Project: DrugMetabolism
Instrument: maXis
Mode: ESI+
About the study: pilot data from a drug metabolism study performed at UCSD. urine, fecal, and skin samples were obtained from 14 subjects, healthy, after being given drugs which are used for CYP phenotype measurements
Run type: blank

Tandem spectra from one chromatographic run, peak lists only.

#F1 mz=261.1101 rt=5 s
261.109	100
208.935	12
204.071	8
210.983	8
150.979	7
219.884	7
123.078	6
95.043	6
199.997	6
121.062	6
156.938	5

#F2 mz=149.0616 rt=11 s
105.030	100
132.002	79
131.923	41
146.029	35
99.038	25

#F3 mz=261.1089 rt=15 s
261.110	100
187.929	9
218.955	9
238.944	8
197.956	8
208.879	7
227.180	7
187.982	6
206.933	6
232.929	5
239.880	5

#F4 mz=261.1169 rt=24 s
170.096	100
179.001	97
237.908	88
213.962	79
216.993	71
97.096	68
161.015	65
203.140	62
236.954	62
163.000	56
187.037	56
196.946	53
233.913	53

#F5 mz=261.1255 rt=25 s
185.008	100
125.088	59
219.059	59
215.923	57
195.957	55
221.153	48
219.029	45
233.984	45

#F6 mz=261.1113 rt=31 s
161.996	100
100.079	88
180.904	81
125.092	77
236.933	62

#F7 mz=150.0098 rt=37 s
105.029	100
130.997	35
121.973	29
132.042	29
130.963	24
150.009	22

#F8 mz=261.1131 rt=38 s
261.111	100
84.938	15
209.151	11
223.997	10
178.972	10
183.909	8
208.908	7
183.954	5

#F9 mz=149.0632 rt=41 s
105.027	100
105.961	49
119.989	34
97.019	29
130.005	29
110.004	26
117.936	26
127.012	25

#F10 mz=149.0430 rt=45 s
105.027	100
132.003	60
105.066	32
88.907	30
98.999	25
107.946	20
105.962	19

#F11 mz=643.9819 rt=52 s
622.023	100
354.973	56
326.204	44
469.100	44
531.935	44
115.033	39
556.846	34
602.020	34
582.009	32
486.859	31
564.992	31
565.852	29
497.122	27
511.901	27
377.159	26

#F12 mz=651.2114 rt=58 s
337.104	100
338.109	16
398.002	10
296.810	9
561.924	8
233.098	8
339.111	7
581.606	7
598.780	7
557.953	6
564.372	6
507.766	6
547.803	6
326.055	5
517.738	4
335.189	4
491.952	4

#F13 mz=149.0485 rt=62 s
105.026	100
131.999	42
130.969	35
130.947	27
106.988	22

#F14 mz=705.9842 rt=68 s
644.011	100
645.013	19
588.842	12
602.015	8
124.033	8
365.042	7
538.389	7
541.005	7
705.990	6
548.828	6
183.062	5
513.950	5
540.883	5
360.207	5
501.915	5
547.414	5
594.814	5
400.802	5

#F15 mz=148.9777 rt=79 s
105.030	100
105.959	38
122.015	36
108.030	33
89.936	29
84.955	28
132.002	28
127.031	21

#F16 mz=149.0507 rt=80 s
105.030	100
110.994	26
114.967	14
130.961	13
84.954	12

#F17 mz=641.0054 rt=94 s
622.016	100
548.889	60
498.861	46
423.988	40
565.027	40
377.087	39
540.016	37
304.852	33
571.505	33
602.019	33
410.822	32
338.134	30

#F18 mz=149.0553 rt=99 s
149.058	100
105.031	17
98.997	7
127.020	7
130.960	5
122.013	5
132.000	5
131.077	5
126.934	4
86.012	4

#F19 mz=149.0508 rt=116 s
105.031	100
84.957	56
122.018	43
118.968	40
116.954	34

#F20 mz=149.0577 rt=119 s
149.057	100
105.952	12
139.973	6
105.032	5
110.009	5
132.010	5

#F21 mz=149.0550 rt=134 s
149.058	100
105.028	17
122.016	6
130.966	5

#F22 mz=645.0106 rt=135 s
645.010	100
641.518	57
535.146	39
579.901	34
620.999	32
289.959	30
399.101	29
531.896	29
552.957	29
435.907	28
189.125	27
428.895	27
580.997	27
402.976	26
588.998	26
447.890	22
449.928	22
497.856	22

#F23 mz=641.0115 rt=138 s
537.668	100
602.023	82
526.638	77
433.858	73
573.743	70
374.977	66
449.075	64
328.000	61
504.412	61
483.939	57
521.953	55
564.404	55
626.729	55
493.862	52
502.120	52
520.784	52
554.777	52
285.032	50

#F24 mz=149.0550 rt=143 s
149.058	100
105.033	11
105.013	7
132.002	7
106.032	6

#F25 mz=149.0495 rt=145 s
105.028	100

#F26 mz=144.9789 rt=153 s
121.964	100
144.982	21
122.016	21
102.972	14
118.064	8
142.982	8
131.954	6

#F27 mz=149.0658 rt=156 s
105.034	100
123.959	38
126.038	31
105.962	17

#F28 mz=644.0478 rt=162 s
622.026	100
602.015	61
641.006	41
296.867	37
466.289	37
395.159	34
625.382	34
416.865	33
604.156	33
559.709	32
430.377	29
213.962	28
459.913	28
523.857	28
608.523	27
284.935	26
343.837	26
365.953	26

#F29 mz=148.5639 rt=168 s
105.028	100
86.013	39
107.076	34
104.024	31
133.958	28

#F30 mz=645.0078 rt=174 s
645.005	100
643.033	53
116.960	47
604.691	47
407.100	45
640.998	44
466.386	40
490.892	39
496.080	39
608.314	39
642.035	39
305.034	37
533.968	37
572.950	37
337.121	35
366.157	35
425.937	35
639.742	35

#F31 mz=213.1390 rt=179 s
213.141	100
137.050	10
90.899	10
184.015	9
122.105	9
191.967	9
187.960	8
130.999	8
109.099	7
131.911	7
129.041	7
149.938	6
97.059	6

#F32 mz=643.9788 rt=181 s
641.017	100
512.254	48
622.043	41
571.321	39
370.701	38
483.427	31
583.900	29
605.122	28
641.486	28
334.381	27
381.939	27
623.049	27
319.113	26
386.946	26
577.137	26
603.910	26
159.115	25
273.980	25

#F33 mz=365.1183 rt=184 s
223.028	100
299.163	82
258.845	77
243.098	73
252.053	61
316.056	61
343.070	61
301.878	55
244.968	48
181.049	45
264.910	45
286.096	41
342.880	41

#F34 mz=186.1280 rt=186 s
163.112	100
145.106	25
181.951	18
181.122	17
128.951	13
163.939	11
186.131	11
147.100	10
153.052	10
133.047	10
146.954	9
75.018	8
93.025	8
117.974	7
135.938	7
179.982	7
127.091	7
181.011	7

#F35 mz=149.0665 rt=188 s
131.929	100

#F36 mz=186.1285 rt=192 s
163.113	100
181.124	44
145.102	25
163.941	22
181.948	18
186.129	15
128.949	13
181.008	10
79.017	10
134.017	9
162.994	8
158.042	8
146.958	8
75.021	7
116.952	7
182.125	6
107.052	5
134.992	5

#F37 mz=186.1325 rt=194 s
163.114	100
181.123	30
145.102	22
127.093	20
167.100	11
128.947	11
181.954	10
99.061	10
89.045	9
98.984	8
163.959	8
145.927	8
179.977	7
121.062	7
75.021	6
79.016	6
146.103	6
164.988	5

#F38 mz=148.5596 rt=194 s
123.964	100
146.963	96
100.995	93
106.030	68

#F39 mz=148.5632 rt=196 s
105.029	100
146.961	36
146.979	35
122.067	26

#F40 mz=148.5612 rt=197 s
106.039	100
97.002	60
116.965	45
132.000	45

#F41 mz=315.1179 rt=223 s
149.057	100
150.059	18
273.047	13
270.036	8
310.901	7
166.050	7
259.083	7
295.030	6
266.005	5
105.028	5
313.202	5
133.007	4
237.100	4
283.007	4
248.997	4
277.952	4
307.073	4
210.092	4

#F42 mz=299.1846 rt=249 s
299.184	100
253.182	13
249.149	12
248.882	10
197.008	8
199.070	8
294.910	8
129.088	8
173.067	7
193.085	7
244.012	7
105.038	7
274.093	7
277.859	7
239.085	7
259.065	6
250.929	6
260.948	6

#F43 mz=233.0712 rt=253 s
227.964	100
155.975	90
208.969	72
227.930	65
109.097	60
190.973	58
173.958	52
105.037	50
215.116	50
210.898	48
168.939	45
161.060	40

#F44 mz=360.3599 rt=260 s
163.072	100
269.305	98
268.300	90
337.080	65
341.218	62
212.878	60
191.995	58
285.024	58
358.104	58
174.073	52
283.023	50
317.892	48
279.092	45
324.938	45
340.325	43

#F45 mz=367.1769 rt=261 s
365.135	100
218.981	10
178.965	9
324.327	8
210.004	7
350.200	7
247.046	7
339.889	7
188.918	6
314.910	6
342.726	6
364.955	6
258.918	6
322.121	5
362.721	5
260.882	5
231.976	5
251.048	5

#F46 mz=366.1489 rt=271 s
324.328	100
317.052	89
265.147	68
123.112	57
343.853	51
364.225	51
295.015	45
296.878	45
182.074	43
283.104	40
110.098	36
199.054	36
301.209	34
361.439	34

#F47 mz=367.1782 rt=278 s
365.138	100
304.080	7
309.903	7
365.230	6
356.096	5
285.062	5
350.109	5
173.992	5
341.876	4
330.829	4
300.981	4
303.062	3
263.056	3

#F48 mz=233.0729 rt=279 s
150.932	100
191.020	89
84.049	73
105.025	70
213.001	70
213.129	70
170.054	59
200.880	59
213.887	59
179.003	51

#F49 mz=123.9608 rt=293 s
99.945	100
123.959	67
107.058	49
102.947	30

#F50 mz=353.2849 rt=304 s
331.305	100
313.292	30
335.299	29
351.255	25
147.080	17
295.285	13
353.281	11
314.287	11
97.040	9
144.052	9
77.000	9
121.062	8
338.362	8
116.995	8
332.304	8
133.091	8
177.126	8
268.041	8

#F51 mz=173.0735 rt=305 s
169.961	100
146.956	94
156.944	74
133.924	59
149.941	53
154.996	47

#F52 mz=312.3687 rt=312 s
312.364	100
149.060	43
271.930	10
285.161	10
267.232	7
215.862	7
245.851	7
293.213	7
295.117	7
299.053	7
80.942	6
167.137	5
310.350	5
277.862	5

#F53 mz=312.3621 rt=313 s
312.363	100
75.025	14
149.069	13
310.340	13
200.119	9
115.074	8
101.060	7
105.029	7
237.151	7
141.088	7
249.874	5

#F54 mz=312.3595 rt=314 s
253.886	100
154.089	96
237.954	67
238.036	63

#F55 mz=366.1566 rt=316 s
345.997	100
363.040	97
309.962	93
307.105	86
214.988	83
193.087	72
161.130	65
137.046	55
326.914	55

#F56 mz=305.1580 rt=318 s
305.157	100
303.141	7
174.959	5
239.093	4
158.087	3
260.866	3

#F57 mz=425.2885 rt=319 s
425.287	100
189.967	10
286.000	9
250.163	8
383.178	8
221.083	7
245.134	7
360.826	7
179.074	7
191.054	7
284.081	7
191.102	6
181.991	6
407.363	6
386.794	6
406.268	6
123.116	5
167.054	5

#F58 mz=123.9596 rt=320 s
123.961	100
115.959	21
115.974	14

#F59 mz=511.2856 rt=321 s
142.936	100
508.579	73
509.580	24
511.287	17
144.935	12
481.803	10
106.018	10
177.123	9
322.171	9
216.081	8
280.794	8
194.176	7
194.936	7
231.879	7
345.166	7
414.340	7
122.102	7
258.915	6

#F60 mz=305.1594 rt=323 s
305.160	100
303.310	10
300.861	8
303.162	8
283.254	7
195.035	7
107.963	6
179.142	6
226.021	6
192.961	5
302.682	5
303.195	5

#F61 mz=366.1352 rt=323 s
366.140	100
243.102	21
299.973	11
304.904	11
245.076	10
128.071	10
244.099	9
325.202	9
348.893	9
350.301	8
175.134	8

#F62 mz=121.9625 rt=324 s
121.963	100
122.094	14
120.924	6
121.072	6
120.959	5

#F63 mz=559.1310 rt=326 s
559.134	100
355.066	3
356.072	3
357.075	3
301.074	2
374.093	2
337.106	2
225.054	2
522.198	2
539.021	2
342.931	1
373.119	1
300.065	1
507.418	1
285.007	1
399.862	1
423.078	1
496.009	1

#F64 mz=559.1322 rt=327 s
559.130	100
357.063	4
373.101	2
285.009	2
358.086	2
374.105	2
226.052	2
375.104	2
355.069	2
224.045	2
372.103	2
371.106	2
343.788	1
557.361	1
557.551	1
234.840	1
302.289	1
426.704	1

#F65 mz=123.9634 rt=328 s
123.960	100
118.966	22
101.948	17
120.985	16

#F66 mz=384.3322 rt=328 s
384.332	100
338.350	30
339.343	14
382.271	14
273.095	10
303.301	9
240.246	8
284.199	8
191.008	8
123.039	7
323.246	7
98.063	7
382.351	7
223.097	6
253.104	6
139.147	6
179.174	6
312.271	6

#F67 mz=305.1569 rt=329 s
305.157	100
269.065	12
201.073	8
294.030	7
212.238	6
150.863	6
303.223	6
235.144	6
264.044	5
279.948	4

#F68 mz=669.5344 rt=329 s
666.776	100
507.418	92
667.561	80
667.448	78
508.415	71
339.230	69
311.307	68
601.489	66
181.088	59
611.030	59
283.252	58
667.801	58
653.336	56
509.424	54
503.359	49
558.022	46
255.236	44
584.759	44

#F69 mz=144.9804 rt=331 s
121.963	100
144.980	31
131.958	22
103.956	3

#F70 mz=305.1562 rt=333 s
305.159	100
262.834	9
96.085	7
240.104	7
282.830	6
140.951	6
198.182	5
198.861	5
212.227	4
228.994	4
301.886	4

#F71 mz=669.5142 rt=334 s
669.521	100
507.434	17
667.468	16
337.106	14
339.242	13
667.145	9
667.790	9
311.302	9
667.509	9
499.296	8
508.414	7
509.419	7
283.263	7
666.610	7
223.037	7
653.271	6
667.555	6
344.919	6

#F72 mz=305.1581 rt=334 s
305.154	100
303.146	8
244.872	6
208.037	5
261.108	4

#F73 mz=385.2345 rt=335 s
385.232	100
338.350	22
287.121	20
339.378	17
383.285	17
201.169	15
297.286	14
368.424	14
306.984	13
343.902	13
215.076	13
98.970	12
149.937	12
383.337	12
135.111	12
218.073	11
284.765	11
339.345	11

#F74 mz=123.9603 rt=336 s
123.959	100
121.966	18
115.955	16
